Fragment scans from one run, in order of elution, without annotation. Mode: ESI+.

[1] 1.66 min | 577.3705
(125.0001, 2); (184.0733, 44); (515.3133, 2); (552.3458, 15); (570.3547, 69); (577.3702, 100)

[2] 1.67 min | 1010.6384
(184.0730, 2); (496.3392, 17); (497.3422, 23); (498.3455, 16); (991.6724, 3); (993.6787, 100); (1010.6435, 14)

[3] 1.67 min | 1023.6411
(496.3404, 100); (570.3538, 2); (1010.6484, 23); (1011.1497, 5); (1023.6450, 52)

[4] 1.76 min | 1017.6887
(184.0732, 1); (478.3298, 1); (496.3406, 11); (504.3438, 1); (522.3561, 11); (599.4393, 1); (625.4545, 1); (991.6722, 2)
(1014.4210, 1); (1017.6850, 100)

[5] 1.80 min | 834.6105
(133.0851, 4); (177.1117, 3); (547.3319, 13); (635.3824, 9); (746.5588, 67); (817.5897, 1); (834.6131, 100)

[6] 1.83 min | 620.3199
(104.1078, 3); (184.0726, 25); (475.2100, 3); (504.2767, 4); (504.3434, 7); (522.3549, 100); (560.3057, 6); (580.3591, 3)
(580.4068, 6); (620.3216, 63)

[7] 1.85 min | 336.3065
(89.0604, 18); (133.0848, 7); (151.0960, 100); (319.2852, 23); (336.3115, 17)

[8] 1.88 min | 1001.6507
(504.3453, 2); (522.3549, 100); (663.4645, 47); (1001.6570, 54)

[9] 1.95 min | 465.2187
(165.0311, 14); (213.0518, 12); (220.1234, 34); (229.0027, 31); (235.1477, 100); (237.1621, 27); (259.0113, 15); (331.1468, 61)
(379.1066, 12); (435.1691, 75)

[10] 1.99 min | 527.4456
(89.0606, 14); (133.0858, 36); (134.0888, 9); (177.1116, 16); (178.1147, 5); (239.1487, 4); (283.1752, 5); (327.2015, 100)
(328.2050, 93); (510.4074, 30)

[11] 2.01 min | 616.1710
(133.0857, 1); (184.0732, 10); (416.2568, 2); (417.2602, 2); (489.2370, 2); (530.3604, 5); (548.3095, 4); (548.3702, 34)
(557.1645, 13); (616.1766, 100)

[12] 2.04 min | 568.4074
(184.0729, 11); (327.2889, 2); (473.2642, 13); (492.3442, 6); (510.3555, 100); (532.3354, 9); (568.4073, 8)

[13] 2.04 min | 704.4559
(184.0728, 23); (492.3441, 9); (510.3540, 100); (532.3366, 3); (568.3348, 2); (568.4060, 7); (646.4007, 3); (704.4476, 41)

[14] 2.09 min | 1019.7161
(510.3557, 15); (531.3802, 3); (532.3336, 2); (591.3568, 6); (804.6011, 53); (1019.7008, 100)

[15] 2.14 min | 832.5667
(284.2938, 3); (302.3036, 17); (531.2714, 4); (589.3246, 100); (832.5693, 31)

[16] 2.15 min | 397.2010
(119.0845, 23); (133.0859, 8); (177.1133, 6); (195.1216, 100); (332.2180, 4); (335.2945, 6); (352.3176, 10); (377.3259, 84)
(394.3559, 42); (397.2002, 26)

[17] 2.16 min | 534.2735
(184.0718, 5); (244.9961, 4); (321.0283, 6); (377.0914, 18); (433.1539, 100); (455.1347, 14); (489.2161, 7); (511.1968, 29)
(511.3573, 23); (534.2755, 61)

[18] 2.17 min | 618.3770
(88.0760, 1); (88.1132, 32); (119.0842, 1); (512.2010, 1); (531.2728, 3); (553.2541, 29); (601.3248, 2); (601.4550, 1)
(601.4825, 1); (618.3773, 100)

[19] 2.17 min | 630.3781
(100.1117, 4); (119.0852, 6); (263.1255, 3); (397.2034, 3); (531.2759, 16); (553.2551, 11); (618.1810, 8); (618.3759, 100)
(618.4797, 3); (630.3781, 64)

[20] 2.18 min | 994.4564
(377.0909, 6); (433.1516, 15); (489.2157, 52); (506.2419, 22); (547.3311, 15); (760.5765, 100); (865.2993, 5); (921.3673, 3)
(977.4274, 4); (994.4492, 22)

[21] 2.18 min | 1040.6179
(377.0892, 15); (433.1528, 22); (489.2151, 77); (506.2412, 17); (509.3785, 6); (510.3546, 100); (553.2538, 33); (760.5749, 36)
(994.4481, 18); (1040.6252, 23)

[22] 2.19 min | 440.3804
(133.0858, 4); (134.0881, 4); (239.1496, 9); (240.1000, 4); (240.1527, 12); (241.1535, 13); (333.2483, 13); (399.3073, 100)
(423.3590, 12); (440.3831, 21)

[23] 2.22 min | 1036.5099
(124.9997, 7); (184.0733, 67); (397.1991, 6); (524.3693, 5); (531.2733, 100); (546.3553, 9); (547.3578, 13); (548.2996, 42)
(548.3575, 9); (1036.5087, 32)

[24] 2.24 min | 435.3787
(59.0623, 19); (147.1186, 11); (161.1318, 10); (245.2240, 43); (263.2358, 79); (337.2740, 100); (355.2811, 71); (372.3099, 12)
(372.3333, 7); (435.3831, 18)

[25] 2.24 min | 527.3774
(184.0729, 56); (185.0764, 19); (186.0765, 21); (187.0819, 4); (504.3470, 8); (509.3733, 5); (510.1885, 5); (522.3529, 98)
(523.3565, 6); (527.3782, 100)

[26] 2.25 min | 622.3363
(104.1074, 2); (184.0728, 3); (477.2267, 3); (503.2528, 11); (506.2917, 6); (531.2642, 2); (562.3244, 35); (569.2297, 100)
(569.4119, 6); (622.3386, 79)

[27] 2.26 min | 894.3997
(177.1111, 3); (459.2827, 2); (503.3064, 22); (594.1716, 4); (638.1602, 4); (656.1692, 34); (672.5259, 11); (699.5225, 2)
(716.5510, 100); (894.3961, 50)

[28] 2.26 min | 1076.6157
(487.2800, 5); (524.3715, 13); (546.3538, 100); (1054.6353, 2); (1054.7435, 2); (1076.6222, 36)

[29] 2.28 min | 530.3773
(131.0078, 1); (149.0178, 1); (151.0963, 7); (274.2728, 4); (333.2990, 6); (341.3057, 13); (347.3119, 4); (350.3255, 5)
(471.3028, 26); (530.3790, 100)

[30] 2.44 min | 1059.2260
(487.2790, 2); (524.3707, 25); (525.3749, 8); (546.3531, 14); (547.3565, 4); (1047.7362, 78); (1048.7394, 70); (1049.7407, 6)
(1059.2261, 100)

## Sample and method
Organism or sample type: Mus musculus
Treatment: maternal Western diet plus BPA
Material: plasma
Time: 10 months
Dataset: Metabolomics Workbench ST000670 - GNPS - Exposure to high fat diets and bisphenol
